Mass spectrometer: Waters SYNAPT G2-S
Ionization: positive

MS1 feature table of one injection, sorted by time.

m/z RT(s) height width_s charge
217.102 335 3.9e2 21 -
344.983 335 2.8e2 7 -
365.153 335 2.5e2 9 -
659.224 336 1.9e2 6 -
810.354 337 2.5e2 10 -
538.158 337 2.0e2 28 -
782.142 339 3.0e2 10 -
689.179 339 3.0e2 12 -
389.393 339 2.5e2 15 -
815.326 339 2.4e2 8 -
285.331 341 4.8e2 20 -
638.291 341 4.3e2 9 -
376.352 341 3.6e2 30 -
129.139 341 3.3e2 10 -
707.128 341 2.7e2 9 -
310.165 341 2.0e2 8 -
536.157 342 3.6e2 20 -
341.017 342 3.4e2 21 -
659.227 342 2.7e2 12 -
186.071 342 2.0e2 19 -
347.031 343 6.4e2 4 -
836.225 344 6.6e2 9 1
182.189 344 6.2e2 18 -
194.115 344 5.9e2 41 -
799.246 344 4.4e2 20 -
801.236 345 6.0e2 26 -
181.168 345 2.7e2 42 -
335.338 345 2.6e2 30 -
269.019 345 2.3e2 19 -
270.177 346 3.0e2 4 -
363.368 346 2.8e2 16 -
535.230 346 2.4e2 9 -
226.175 346 2.2e2 13 -
571.596 347 2.2e2 10 -
209.151 348 2.6e2 7 -
471.175 348 2.3e2 24 -
800.245 349 3.9e2 8 -
688.187 349 3.7e2 7 1
132.101 349 3.2e2 5 -
389.392 350 3.5e2 9 -
763.201 350 2.6e2 10 -
341.012 350 2.1e2 7 -
286.308 350 2.0e2 12 -
429.084 351 3.0e2 14 -
643.249 351 2.4e2 37 -
359.121 352 3.3e2 5 -
500.476 352 2.2e2 16 -
156.064 352 2.1e2 30 -
729.284 353 2.4e2 38 -
212.236 354 4.8e2 16 -
528.506 354 3.5e2 13 -
439.169 355 5.5e2 15 -
707.121 355 2.2e2 15 -
413.263 355 1.9e2 15 -
402.402 357 3.8e2 5 -
294.169 357 3.6e2 24 -
570.588 357 2.9e2 42 -
639.297 357 2.6e2 12 -
424.197 357 2.1e2 30 -
782.142 358 2.0e2 23 -
551.626 359 4.8e2 12 -
810.358 359 3.2e2 13 -
802.237 359 2.6e2 21 1
530.521 360 3.5e2 16 -
285.333 361 3.9e2 8 -
402.404 361 3.5e2 18 -
366.404 361 3.3e2 15 -
240.230 361 2.5e2 27 -
306.304 361 2.3e2 9 -
346.306 361 2.0e2 26 -
217.101 362 3.5e2 46 -
280.092 362 3.3e2 6 -
725.328 362 2.4e2 9 -
365.099 362 2.1e2 18 -
815.317 362 2.0e2 16 -
363.369 362 1.9e2 20 -
705.119 363 3.6e2 20 1
348.325 363 2.0e2 10 -
229.151 364 3.4e2 25 -
352.210 364 2.9e2 6 -
241.151 364 2.2e2 18 -
745.249 364 2.1e2 11 -
385.141 365 3.3e2 22 -
551.629 365 3.2e2 7 -
471.176 365 2.6e2 17 -
356.066 365 2.2e2 15 -
149.023 366 2.4e2 33 -
424.195 366 2.1e2 9 -
613.166 366 2.0e2 7 -
611.170 367 5.0e2 7 -
341.014 367 2.8e2 13 -
534.246 367 2.5e2 76 -
154.084 367 1.9e2 23 -
281.085 368 4.9e2 23 -
355.065 368 4.8e2 23 -
215.136 368 4.8e2 4 -
779.149 368 4.1e2 17 1
439.165 368 4.1e2 10 -
226.177 368 2.7e2 70 -
665.573 368 2.1e2 6 -
689.186 368 1.9e2 7 -
557.214 371 3.2e2 10 -
706.117 371 2.0e2 17 -
366.405 373 3.3e2 12 -
165.112 373 2.4e2 20 -
615.396 373 2.3e2 29 -
535.231 373 1.9e2 32 -
144.100 374 3.8e2 6 -
352.213 374 2.2e2 13 -
537.156 374 2.1e2 10 -
446.129 375 2.3e2 16 -
281.048 376 4.2e2 43 -
415.030 376 3.5e2 10 -
487.149 376 2.8e2 32 -
261.128 376 2.6e2 8 -
365.101 376 2.4e2 26 -
363.159 376 2.1e2 17 -
763.203 377 3.0e2 36 -
275.100 377 2.8e2 5 -
392.243 377 2.7e2 18 -
125.106 377 1.9e2 21 -
156.063 378 4.4e2 17 -
638.296 378 4.1e2 28 -
187.142 378 3.2e2 22 -
557.210 378 2.8e2 6 -
612.166 378 2.7e2 11 -
173.079 378 1.9e2 23 -
801.235 379 5.4e2 10 1
133.062 379 4.2e2 8 -
810.370 379 3.1e2 15 -
488.504 379 2.8e2 56 -
401.211 380 3.5e2 12 -
341.013 380 3.4e2 17 -
230.136 381 2.9e2 11 -
376.352 381 2.9e2 19 -
348.323 382 5.1e2 8 -
312.359 382 2.7e2 43 -
146.163 382 2.2e2 67 -
408.358 382 2.2e2 36 -
409.178 382 2.0e2 19 -
799.238 383 6.5e2 10 -
474.458 383 2.6e2 11 -
345.149 383 2.6e2 29 -
203.135 383 2.2e2 4 -
688.179 383 2.0e2 13 -
439.164 384 3.5e2 7 -
537.158 384 3.0e2 13 -
132.101 384 2.8e2 5 -
811.365 384 2.7e2 8 -
118.085 384 2.4e2 39 -
152.055 384 2.1e2 8 -
168.063 385 2.9e2 8 -
129.101 385 2.0e2 44 -
267.130 385 1.9e2 6 -
799.238 386 5.2e2 30 -
745.264 386 3.8e2 5 -
265.112 386 2.6e2 27 -
424.196 386 2.4e2 9 -
181.168 386 2.0e2 12 -
111.090 387 5.0e2 5 -
506.272 387 2.0e2 28 -
706.125 389 2.5e2 6 -
164.090 389 2.1e2 8 -
689.193 389 1.9e2 24 -
663.442 389 1.9e2 12 -
169.131 390 4.8e2 33 -
780.144 391 3.8e2 30 -
247.163 391 2.7e2 39 -
209.170 391 2.4e2 15 -
838.226 391 2.3e2 22 -
643.252 391 2.3e2 12 -
199.178 391 2.1e2 16 -
209.150 391 1.9e2 17 -
144.100 392 6.1e2 8 -
638.290 392 5.3e2 22 -
688.191 392 5.0e2 17 -
280.092 392 2.4e2 20 -
352.213 392 2.4e2 9 -
706.318 392 1.9e2 5 -
801.232 393 3.6e2 14 -
763.212 393 3.6e2 21 -
180.101 393 2.0e2 18 -
324.178 393 1.9e2 33 -
810.378 394 2.9e2 6 -
707.120 394 1.9e2 20 -
392.240 395 3.1e2 18 -
319.123 396 3.4e2 5 -
368.421 396 2.7e2 9 -
190.116 396 2.3e2 4 -
195.119 396 2.0e2 13 -
800.231 397 4.3e2 9 -
335.334 397 2.2e2 7 -
643.240 397 2.2e2 18 -
611.187 397 2.1e2 15 -
128.080 398 5.5e2 4 -
449.199 398 3.0e2 6 -
129.064 399 3.5e2 4 -
144.926 399 2.1e2 21 -
531.524 399 2.1e2 27 -
613.173 400 3.2e2 57 -
